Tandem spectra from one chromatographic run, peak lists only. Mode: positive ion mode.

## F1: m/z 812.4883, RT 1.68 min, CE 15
125.0001[6] 184.0735[100] 185.0761[12] 186.0779[8] 812.4879[11]

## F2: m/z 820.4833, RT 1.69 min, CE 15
124.9997[7] 184.0735[100] 185.0765[7] 761.4531[7] 762.4537[6]

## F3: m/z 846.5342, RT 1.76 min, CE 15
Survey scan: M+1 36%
184.0731[17] 662.4600[6] 663.4702[4] 785.4471[9] 786.4520[51] 787.4570[66] 788.4561[18] 788.4747[9] 789.4618[6] 789.4811[9] 790.4843[3] 844.5228[9] 846.5305[100]

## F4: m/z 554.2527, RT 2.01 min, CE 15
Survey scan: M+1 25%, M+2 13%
163.9775[4] 184.0735[2] 429.2232[2] 500.2186[9] 501.2195[3] 518.2303[18] 519.2332[5] 520.2312[2] 535.2339[2] 536.2405[41] 537.2450[13] 538.2404[8] 554.2510[100]

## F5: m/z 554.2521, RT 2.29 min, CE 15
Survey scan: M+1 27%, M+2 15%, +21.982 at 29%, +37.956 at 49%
163.9777[9] 489.2122[3] 499.2227[3] 500.2116[6] 500.2256[7] 518.2288[63] 519.2317[18] 520.2322[6] 536.2422[60] 537.2287[3] 537.2440[17] 538.2405[7] 538.2516[3] 554.2502[100]

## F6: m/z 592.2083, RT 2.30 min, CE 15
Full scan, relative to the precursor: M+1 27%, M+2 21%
536.2354[1] 554.2333[1] 554.2464[2] 592.2092[100]

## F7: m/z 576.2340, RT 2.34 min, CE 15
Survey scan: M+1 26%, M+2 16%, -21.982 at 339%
536.2368[1] 576.2348[100]

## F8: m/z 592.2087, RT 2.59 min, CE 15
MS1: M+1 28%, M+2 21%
592.2086[100]

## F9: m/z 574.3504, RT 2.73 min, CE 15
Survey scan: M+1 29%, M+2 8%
185.1362[11] 389.3463[7] 399.1814[8] 435.1909[12] 443.8723[7] 453.2011[9] 453.9115[7] 471.7515[8] 490.2109[8] 522.3572[9] 542.2009[12] 547.9391[15] 560.4138[8] 574.3508[100]

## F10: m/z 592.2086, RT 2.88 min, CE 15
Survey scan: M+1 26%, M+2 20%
592.2088[100]

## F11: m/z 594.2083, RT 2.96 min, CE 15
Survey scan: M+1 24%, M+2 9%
185.0994[1] 484.2365[2] 500.2118[1] 518.2172[1] 519.2219[1] 520.2651[1] 536.2248[1] 536.2474[2] 538.2821[1] 552.3056[1] 554.2438[10] 555.2340[1] 555.2547[1] 594.2083[100]

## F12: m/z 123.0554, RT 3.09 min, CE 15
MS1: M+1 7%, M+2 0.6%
102.7419[6] 105.0448[3] 123.0550[100]

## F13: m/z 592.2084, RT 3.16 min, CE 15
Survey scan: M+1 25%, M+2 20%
518.2281[1] 536.2333[1] 554.2446[3] 592.2086[100]

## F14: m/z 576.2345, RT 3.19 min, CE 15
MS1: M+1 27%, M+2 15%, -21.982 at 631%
184.0751[1] 576.2343[100]

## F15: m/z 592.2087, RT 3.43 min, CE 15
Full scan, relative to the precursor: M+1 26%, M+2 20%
554.2440[2] 592.2083[100]

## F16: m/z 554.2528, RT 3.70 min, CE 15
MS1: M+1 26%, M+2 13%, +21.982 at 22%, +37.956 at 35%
104.1068[6] 411.2293[25] 412.2357[7] 429.2386[40] 430.2423[7] 499.2198[10] 500.2175[40] 501.2247[8] 518.2301[53] 519.2343[12] 536.2411[57] 537.2465[22] 538.2413[10] 554.2498[100]

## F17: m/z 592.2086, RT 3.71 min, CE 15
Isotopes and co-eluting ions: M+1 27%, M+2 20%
554.2449[2] 592.2084[100]

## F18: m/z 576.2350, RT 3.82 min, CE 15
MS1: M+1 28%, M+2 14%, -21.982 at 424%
104.1058[1] 184.0743[1] 522.5118[1] 576.2350[100]

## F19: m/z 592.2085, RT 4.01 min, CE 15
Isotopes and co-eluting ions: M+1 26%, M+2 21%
532.2455[1] 592.2083[100]

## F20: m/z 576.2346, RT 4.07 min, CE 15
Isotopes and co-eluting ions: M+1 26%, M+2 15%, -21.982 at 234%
576.2343[100]

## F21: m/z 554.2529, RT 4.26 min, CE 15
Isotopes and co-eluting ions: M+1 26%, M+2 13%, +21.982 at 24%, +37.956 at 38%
163.9776[9] 411.2274[36] 429.2375[55] 430.2412[13] 500.2196[54] 501.2213[12] 502.2157[8] 518.2299[60] 519.2333[17] 520.2286[8] 536.2393[59] 537.2433[14] 538.2372[8] 554.2500[100]

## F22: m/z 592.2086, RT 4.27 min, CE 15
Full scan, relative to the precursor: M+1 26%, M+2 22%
554.2441[1] 592.2088[100]

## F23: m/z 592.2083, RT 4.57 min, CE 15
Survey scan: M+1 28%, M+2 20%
185.0964[1] 554.2440[1] 592.2092[100]

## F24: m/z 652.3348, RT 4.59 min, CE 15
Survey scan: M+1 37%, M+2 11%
126.0219[4] 137.0462[100] 138.0498[4] 209.1316[4] 319.2408[8] 337.2529[12] 338.2549[6] 462.2592[10] 462.2679[22] 463.2654[8] 480.2783[5]

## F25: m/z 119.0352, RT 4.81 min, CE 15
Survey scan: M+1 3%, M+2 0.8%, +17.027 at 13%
107.0732[100] 119.0351[51]

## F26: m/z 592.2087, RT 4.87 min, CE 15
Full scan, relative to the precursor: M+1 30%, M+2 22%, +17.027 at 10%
104.1079[1] 119.0873[1] 207.9966[1] 425.2653[1] 487.2169[2] 488.2189[1] 490.2261[1] 491.2214[1] 505.2280[5] 505.2419[1] 506.2387[1] 518.3263[1] 554.2502[1] 592.2082[100]

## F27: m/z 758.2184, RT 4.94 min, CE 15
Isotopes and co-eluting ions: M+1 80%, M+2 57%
147.0659[21] 184.0732[66] 207.0318[21] 221.0847[41] 266.9999[15] 281.0512[100] 282.0511[36] 283.0479[13] 326.9691[13] 341.0171[46] 355.0725[16] 415.0360[21] 429.0848[15] 758.2191[18]

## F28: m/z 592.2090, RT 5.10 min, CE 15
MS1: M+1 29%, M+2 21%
184.0755[1] 185.0977[1] 552.3051[1] 592.2089[100]

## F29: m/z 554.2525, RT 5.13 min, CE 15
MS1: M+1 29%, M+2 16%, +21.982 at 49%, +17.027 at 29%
411.2231[13] 411.2323[24] 412.2322[11] 429.2403[48] 430.2415[11] 500.2168[28] 500.2277[18] 501.2220[12] 518.2314[67] 519.2316[25] 536.2409[64] 537.2406[21] 538.2374[11] 554.2487[100]

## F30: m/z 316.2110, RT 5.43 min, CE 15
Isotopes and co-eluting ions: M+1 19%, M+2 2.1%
109.1011[60] 155.0112[85] 165.0689[27] 167.0839[30] 179.0862[42] 181.1046[30] 183.0944[22] 185.1002[22] 193.0999[46] 209.1324[100] 233.1348[26] 263.1806[26] 304.2199[35] 316.2093[69]

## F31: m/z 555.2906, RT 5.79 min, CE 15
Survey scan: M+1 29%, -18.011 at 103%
123.1180[4] 155.0107[73] 157.0176[4] 313.2731[100] 314.2785[22] 317.0624[4] 393.2401[5] 401.2927[6] 537.2762[5]

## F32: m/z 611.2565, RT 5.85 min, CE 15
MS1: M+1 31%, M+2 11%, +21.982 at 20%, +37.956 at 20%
147.0661[18] 221.0849[35] 223.0801[19] 266.9947[32] 267.0008[27] 267.9969[15] 281.0530[33] 311.2599[16] 355.0715[21] 356.0736[26] 357.0638[34] 400.9832[15] 473.3199[14] 611.2516[100]

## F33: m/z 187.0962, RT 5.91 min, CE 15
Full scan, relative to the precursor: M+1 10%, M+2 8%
102.0893[79] 115.0543[57] 120.0789[44] 128.0576[51] 142.0745[100] 142.0779[53] 143.0725[84] 143.0860[98] 145.0639[44] 147.0909[44] 157.1017[42] 159.0196[61] 162.0464[62] 171.0517[47]

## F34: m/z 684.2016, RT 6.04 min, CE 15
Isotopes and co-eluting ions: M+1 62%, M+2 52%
147.0669[32] 149.0443[14] 207.0322[44] 221.0847[49] 222.0839[14] 266.9991[50] 281.0515[17] 324.9823[18] 341.0186[100] 342.0147[23] 343.0159[20] 355.0679[53] 429.0857[66] 430.0837[14]

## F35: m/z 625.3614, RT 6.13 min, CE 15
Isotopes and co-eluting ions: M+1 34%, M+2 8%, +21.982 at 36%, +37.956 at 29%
142.0874[9] 155.0811[12] 159.0585[10] 181.0949[7] 184.0976[7] 261.1276[61] 262.1292[7] 274.1394[32] 335.1725[25] 527.3852[100] 528.3787[10] 528.3872[33] 529.3832[11] 625.3621[7]

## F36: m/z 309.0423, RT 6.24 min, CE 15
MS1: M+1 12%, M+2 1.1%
121.0782[18] 124.0787[24] 141.0681[22] 155.0866[21] 167.0826[19] 174.9926[28] 181.0082[100] 185.1291[18] 214.1306[21] 235.1116[19] 245.1417[19] 249.0581[23] 253.1458[20] 263.1881[18]

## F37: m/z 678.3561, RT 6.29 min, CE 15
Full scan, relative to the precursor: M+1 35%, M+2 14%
184.0706[5] 302.9642[29] 318.9382[8] 368.3446[5] 495.2623[6] 497.1765[9] 497.1951[9] 499.1808[5] 501.1766[100] 502.1820[6] 638.3636[5] 639.2800[7] 641.2325[5] 678.3619[47]

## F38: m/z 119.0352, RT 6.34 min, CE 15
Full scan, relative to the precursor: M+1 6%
103.0527[30] 119.0350[100] 119.0391[53]

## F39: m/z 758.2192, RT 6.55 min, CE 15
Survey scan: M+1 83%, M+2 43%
147.0660[15] 184.0737[54] 207.0337[11] 208.0341[8] 221.0816[10] 221.0875[11] 281.0505[100] 282.0457[12] 326.9685[8] 341.0159[37] 355.0682[17] 429.0878[17] 503.1065[9] 758.2155[11]

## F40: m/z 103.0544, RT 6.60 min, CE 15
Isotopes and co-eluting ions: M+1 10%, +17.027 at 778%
102.0468[11] 103.0552[100]

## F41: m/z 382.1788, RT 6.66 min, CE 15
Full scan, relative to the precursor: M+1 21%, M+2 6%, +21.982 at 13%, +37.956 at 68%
125.0182[4] 126.0249[30] 185.0981[100] 186.1025[13] 187.0939[6]

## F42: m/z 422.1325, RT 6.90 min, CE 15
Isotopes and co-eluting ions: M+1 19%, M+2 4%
109.1036[40] 110.0703[100] 159.1216[78] 208.8028[35] 209.1346[40] 209.9722[85] 225.0500[81] 260.1151[43] 263.1569[79] 295.2226[47] 311.0320[38] 335.0592[47] 351.2030[37] 408.2898[36]

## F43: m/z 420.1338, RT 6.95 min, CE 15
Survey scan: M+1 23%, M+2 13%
147.0860[12] 163.9821[13] 164.0330[14] 179.9810[14] 180.9815[13] 223.0534[70] 224.0583[16] 242.1538[15] 333.0622[96] 333.0710[100] 334.0741[35] 335.0554[12] 335.0651[17] 335.2304[14]

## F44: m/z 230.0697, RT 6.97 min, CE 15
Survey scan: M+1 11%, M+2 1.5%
108.0494[73] 116.0502[84] 117.0456[64] 117.0598[55] 122.0289[91] 134.0949[56] 152.0411[100] 153.0236[49] 164.0585[69] 164.0706[80] 175.0155[56] 188.9875[49] 191.9898[47] 212.0926[64]

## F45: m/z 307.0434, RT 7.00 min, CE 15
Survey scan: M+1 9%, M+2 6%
112.1120[76] 133.0793[62] 136.0350[68] 143.0083[100] 149.0970[93] 175.0026[69] 231.1253[66] 252.7991[64] 253.1540[87] 254.7153[72] 261.1423[93] 281.8796[100] 288.1839[66] 292.6774[62]

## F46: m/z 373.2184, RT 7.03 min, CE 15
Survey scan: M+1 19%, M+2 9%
112.0856[80] 115.0823[52] 130.0862[100] 156.0108[37] 172.1081[38] 199.0519[32] 207.1878[34] 243.0450[38] 243.1442[74] 243.1504[39] 254.0805[32] 294.9756[40] 334.1511[43] 373.2181[49]

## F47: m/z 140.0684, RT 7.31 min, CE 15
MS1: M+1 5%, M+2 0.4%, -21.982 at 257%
100.0749[42] 102.0544[78] 128.0677[30] 140.0652[100]

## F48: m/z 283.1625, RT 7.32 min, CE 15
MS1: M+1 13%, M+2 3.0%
110.0354[10] 135.0301[66] 136.0343[6] 140.0681[25] 152.0563[100] 153.0612[4] 166.0834[98] 167.0885[5]

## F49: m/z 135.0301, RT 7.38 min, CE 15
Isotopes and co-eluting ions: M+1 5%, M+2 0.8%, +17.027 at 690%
119.0351[100]

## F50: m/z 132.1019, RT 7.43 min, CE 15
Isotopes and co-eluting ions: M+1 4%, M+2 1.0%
104.0998[27] 105.0209[31] 106.0665[21] 109.0431[44] 110.0351[28] 118.1610[28] 118.9445[28] 132.1040[100]

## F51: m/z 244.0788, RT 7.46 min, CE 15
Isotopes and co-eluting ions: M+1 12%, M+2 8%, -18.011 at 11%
103.0549[44] 119.0346[48] 122.0774[89] 123.0887[44] 135.0311[63] 136.9315[48] 147.1128[43] 162.0210[57] 182.1153[100] 194.0629[44] 201.1106[43] 203.0532[81] 215.1231[81] 227.0877[59]

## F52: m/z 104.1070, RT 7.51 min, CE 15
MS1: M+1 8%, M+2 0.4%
104.1072[100] 104.2698[14]

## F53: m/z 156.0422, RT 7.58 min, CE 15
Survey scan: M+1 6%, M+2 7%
115.0536[66] 116.0587[83] 153.0710[100] 156.0440[66]

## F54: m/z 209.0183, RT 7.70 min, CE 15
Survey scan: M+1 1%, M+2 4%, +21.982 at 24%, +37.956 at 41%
109.0547[27] 124.0885[41] 136.0750[36] 137.0800[24] 148.0773[28] 153.0656[31] 163.0996[20] 172.9630[26] 178.1261[42] 192.1366[100] 192.1440[27] 193.1472[52] 194.1520[26] 195.1031[27]

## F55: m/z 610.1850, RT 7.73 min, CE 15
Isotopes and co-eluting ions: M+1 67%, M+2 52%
113.0328[20] 147.0663[44] 185.0463[18] 221.0804[30] 222.0828[23] 266.9941[24] 267.0031[21] 267.9975[46] 281.0482[70] 326.9629[23] 355.0678[100] 356.0688[32] 357.0675[24] 402.9773[19]

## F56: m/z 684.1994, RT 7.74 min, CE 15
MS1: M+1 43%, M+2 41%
147.0660[34] 207.0299[17] 207.0357[14] 221.0844[43] 266.9996[29] 281.0492[17] 341.0183[100] 342.0163[17] 343.0148[25] 355.0669[28] 355.0742[20] 400.9886[30] 429.0804[21] 429.0883[72]

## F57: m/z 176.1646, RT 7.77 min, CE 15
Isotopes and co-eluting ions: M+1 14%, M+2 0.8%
101.0612[100] 105.0333[49] 107.0357[49] 133.9862[43] 134.0481[55] 137.0429[61] 162.0406[67] 176.1619[70]

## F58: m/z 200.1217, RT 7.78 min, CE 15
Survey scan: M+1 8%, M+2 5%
101.0173[4] 107.0633[6] 113.0156[4] 114.0365[4] 126.0245[9] 141.0472[100] 142.0539[11] 143.0429[4]

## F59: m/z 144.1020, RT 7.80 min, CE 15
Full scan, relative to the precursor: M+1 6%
130.0647[9] 144.1015[100]

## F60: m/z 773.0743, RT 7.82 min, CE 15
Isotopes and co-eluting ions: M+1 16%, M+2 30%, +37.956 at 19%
148.0040[100] 273.0182[61] 275.0139[4] 398.0316[50] 399.0354[4] 400.0284[7] 523.0453[22]

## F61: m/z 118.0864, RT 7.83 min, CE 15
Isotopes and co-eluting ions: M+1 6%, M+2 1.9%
109.9772[5] 118.0865[100]

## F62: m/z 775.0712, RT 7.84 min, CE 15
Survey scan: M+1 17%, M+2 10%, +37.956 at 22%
148.0039[100] 149.0046[9] 149.9994[13] 273.0180[48] 274.0231[6] 275.0141[13] 398.0312[30] 399.0329[8] 400.0281[21] 523.0454[8] 525.0452[12]

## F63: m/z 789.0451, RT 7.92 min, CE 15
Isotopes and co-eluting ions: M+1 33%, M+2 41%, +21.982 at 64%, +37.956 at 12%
163.9778[47] 165.9739[8] 288.9854[70] 289.9860[4] 290.9819[7] 413.9996[100] 415.0021[12] 415.9862[4] 415.9961[16] 539.0170[22] 541.0164[7] 664.0313[4]

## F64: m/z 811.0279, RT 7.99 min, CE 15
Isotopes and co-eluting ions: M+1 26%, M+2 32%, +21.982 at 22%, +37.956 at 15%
185.9593[100] 186.9638[10] 310.9731[61] 312.9662[9] 312.9730[8] 348.9257[9] 364.9020[9] 435.9826[55] 437.9853[14] 560.9832[7] 560.9981[11] 620.3106[10] 650.7194[9] 755.8747[7]

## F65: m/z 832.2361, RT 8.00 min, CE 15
147.0678[12] 185.9606[23] 207.0334[19] 221.0859[48] 266.9985[39] 281.0508[80] 282.0470[9] 332.9564[27] 341.0185[18] 355.0688[100] 356.0706[29] 415.0358[11] 429.0782[9] 457.9610[17]

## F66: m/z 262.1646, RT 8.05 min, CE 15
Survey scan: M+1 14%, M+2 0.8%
113.0271[7] 114.0737[8] 120.0575[7] 122.0715[100] 126.0401[7] 126.9471[8] 143.0193[18] 144.0497[23] 144.1016[49] 145.0498[15] 147.1190[7] 162.0891[7] 177.0475[15] 262.1664[37]

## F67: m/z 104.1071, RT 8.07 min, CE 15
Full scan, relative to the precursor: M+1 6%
103.0926[24] 104.1073[100]

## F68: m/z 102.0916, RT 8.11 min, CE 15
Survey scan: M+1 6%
100.4965[44] 102.0911[100]

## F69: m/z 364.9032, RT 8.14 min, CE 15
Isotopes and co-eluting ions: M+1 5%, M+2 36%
110.0704[27] 133.0843[10] 144.0794[44] 146.0573[24] 147.0816[9] 156.0824[17] 177.1015[13] 188.0694[14] 192.1001[11] 201.9282[13] 201.9364[100] 220.0744[14] 319.2693[10] 321.1332[10]

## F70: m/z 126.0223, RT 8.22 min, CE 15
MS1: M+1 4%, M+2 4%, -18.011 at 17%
112.5445[100]

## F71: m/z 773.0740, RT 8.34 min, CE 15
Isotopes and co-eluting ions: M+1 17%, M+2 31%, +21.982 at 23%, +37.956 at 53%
148.0041[100] 273.0188[65] 274.0222[5] 275.0158[5] 398.0316[57] 399.0335[6] 400.0314[6] 523.0473[23] 525.0457[5]

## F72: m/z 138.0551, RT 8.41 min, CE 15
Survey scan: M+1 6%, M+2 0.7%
108.0460[6] 138.0544[100]

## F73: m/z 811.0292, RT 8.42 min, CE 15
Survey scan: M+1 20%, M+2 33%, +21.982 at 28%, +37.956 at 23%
185.9593[100] 186.9610[5] 310.9726[60] 311.9754[6] 312.9717[6] 435.9851[52] 436.9903[5] 437.9810[7] 437.9883[8] 561.0020[9]

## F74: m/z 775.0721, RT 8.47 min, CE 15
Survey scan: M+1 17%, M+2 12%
148.0041[100] 149.0087[5] 150.0001[15] 273.0174[49] 274.0191[8] 275.0152[23] 398.0314[36] 399.0353[15] 400.0277[28] 523.0444[10] 524.0505[6] 525.0397[16]

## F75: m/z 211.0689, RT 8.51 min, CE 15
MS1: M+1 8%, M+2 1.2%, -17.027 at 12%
111.0551[68] 111.0681[61] 124.0580[61] 134.0816[89] 135.0911[79] 148.8125[60] 155.0339[70] 155.0730[58] 156.8589[91] 162.9706[100] 165.0535[72] 169.0561[60] 183.0676[84] 211.0652[74]

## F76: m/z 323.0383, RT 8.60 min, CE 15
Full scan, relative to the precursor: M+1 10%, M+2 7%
110.0719[33] 111.9021[23] 127.0407[33] 136.0826[28] 169.1409[25] 193.0473[23] 195.0806[31] 227.0628[28] 270.0106[29] 282.0941[24] 306.1995[24] 310.0819[24] 316.9051[24] 323.0364[100]

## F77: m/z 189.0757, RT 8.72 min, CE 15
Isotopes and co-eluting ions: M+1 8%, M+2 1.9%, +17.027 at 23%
102.0495[54] 115.0536[67] 116.0491[60] 119.0384[54] 128.1053[94] 130.0430[83] 131.1651[60] 140.0514[75] 143.1148[98] 145.0764[77] 146.0977[83] 171.1450[71] 175.0854[100] 183.1471[62]

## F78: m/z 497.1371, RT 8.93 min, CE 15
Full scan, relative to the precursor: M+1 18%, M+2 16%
127.0326[6] 164.9886[24] 180.9833[15] 186.1060[22] 194.0152[6] 208.9780[4] 209.0384[5] 224.0618[8] 268.0515[100] 269.0543[10] 270.0490[10]

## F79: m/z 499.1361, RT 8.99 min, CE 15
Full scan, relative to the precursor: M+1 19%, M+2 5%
127.0329[16] 164.9881[26] 166.9851[24] 180.9824[17] 182.9777[9] 186.1063[33] 187.1079[12] 188.1017[11] 224.0611[10] 226.0580[10] 268.0506[88] 269.0553[50] 270.0488[100] 271.0542[13]

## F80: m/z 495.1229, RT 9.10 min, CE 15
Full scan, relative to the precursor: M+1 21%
164.9889[49] 180.9838[25] 186.1057[28] 207.0233[40] 222.0458[11] 223.0539[10] 224.0618[16] 268.0516[100] 269.0541[9] 304.9923[49] 320.9865[32] 392.0604[25] 408.0552[32] 410.0502[8]

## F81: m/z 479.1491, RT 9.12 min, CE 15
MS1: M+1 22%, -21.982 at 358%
148.0076[8] 149.0149[38] 165.0079[11] 178.0400[12] 186.1057[34] 191.0487[41] 208.0877[11] 252.0783[23] 289.0186[100] 305.0134[45] 376.0849[16] 376.0921[7] 392.0788[12] 479.1518[12]

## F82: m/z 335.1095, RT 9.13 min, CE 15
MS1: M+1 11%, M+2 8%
110.0627[50] 120.0657[69] 129.0897[76] 134.0281[99] 135.0569[59] 158.0579[56] 162.0772[76] 162.0879[50] 172.1082[53] 180.1148[53] 242.2792[54] 245.1598[53] 267.1125[59] 300.7798[100]

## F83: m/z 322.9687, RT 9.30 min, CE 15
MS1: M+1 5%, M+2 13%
106.8873[9] 133.0648[10] 186.2200[14] 192.0461[12] 222.1270[9] 230.9170[23] 230.9231[51] 232.9189[11] 241.9876[100] 242.9897[9] 243.9921[9] 279.0564[10] 290.0049[52] 322.9712[26]

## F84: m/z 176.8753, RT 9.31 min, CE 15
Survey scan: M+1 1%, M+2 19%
107.9896[69] 132.0809[52] 134.0443[62] 139.1805[66] 151.1249[65] 160.0729[100] 165.0806[52]

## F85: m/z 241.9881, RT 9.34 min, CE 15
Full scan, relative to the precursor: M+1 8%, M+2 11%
113.1085[100] 117.1037[40] 125.0142[29] 126.0254[43] 158.1290[19] 168.1030[19] 179.0896[24] 183.0685[27] 184.0873[53] 193.9860[35] 196.1008[18] 197.0901[17] 198.1127[30] 215.1401[16]

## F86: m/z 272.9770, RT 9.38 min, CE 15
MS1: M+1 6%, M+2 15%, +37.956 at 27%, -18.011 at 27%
101.9728[36] 105.0686[30] 121.0627[45] 153.1087[100] 176.9326[53] 176.9370[40] 177.9409[30] 199.0412[33] 200.8754[43] 201.8645[30] 216.9527[30] 236.2055[46] 245.8691[34] 260.9136[39]

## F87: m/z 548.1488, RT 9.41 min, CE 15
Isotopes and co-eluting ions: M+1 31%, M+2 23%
176.8759[100] 178.8746[22] 445.0849[9] 461.0789[18] 461.0904[4] 462.0837[5] 489.0673[6] 489.0804[4] 548.1478[5]

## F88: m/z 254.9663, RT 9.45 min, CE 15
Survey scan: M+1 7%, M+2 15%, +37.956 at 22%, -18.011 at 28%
153.0591[53] 153.0886[37] 153.1602[47] 170.2034[40] 175.0843[38] 178.1140[46] 187.9743[72] 188.8908[50] 225.9299[47] 228.0838[58] 228.1041[100] 230.2537[40] 234.9581[40] 247.9773[49]

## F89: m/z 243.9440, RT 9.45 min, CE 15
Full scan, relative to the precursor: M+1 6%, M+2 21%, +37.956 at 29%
109.0382[100] 110.0749[72] 111.0662[69] 132.8850[79] 136.0610[68] 151.0255[48] 169.1356[83] 170.0412[79] 171.8710[48]

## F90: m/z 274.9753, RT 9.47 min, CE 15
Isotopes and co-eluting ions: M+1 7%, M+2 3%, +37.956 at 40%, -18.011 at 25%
108.0456[4] 123.0014[5] 130.0665[8] 133.0648[6] 135.0837[7] 138.9403[6] 159.0713[10] 171.0365[13] 173.0492[8] 174.8941[5] 176.8742[4] 183.0357[5] 191.0098[5] 201.0471[100]

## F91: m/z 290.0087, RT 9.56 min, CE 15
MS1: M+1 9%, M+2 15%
106.0627[51] 122.0073[51] 123.9169[58] 136.9428[41] 138.0221[100] 140.0173[66] 153.0712[49] 164.0417[73] 170.0393[44] 175.9159[41] 192.8512[37] 205.0378[61] 206.0435[59] 262.1795[90]

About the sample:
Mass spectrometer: Waters SYNAPT G2-S
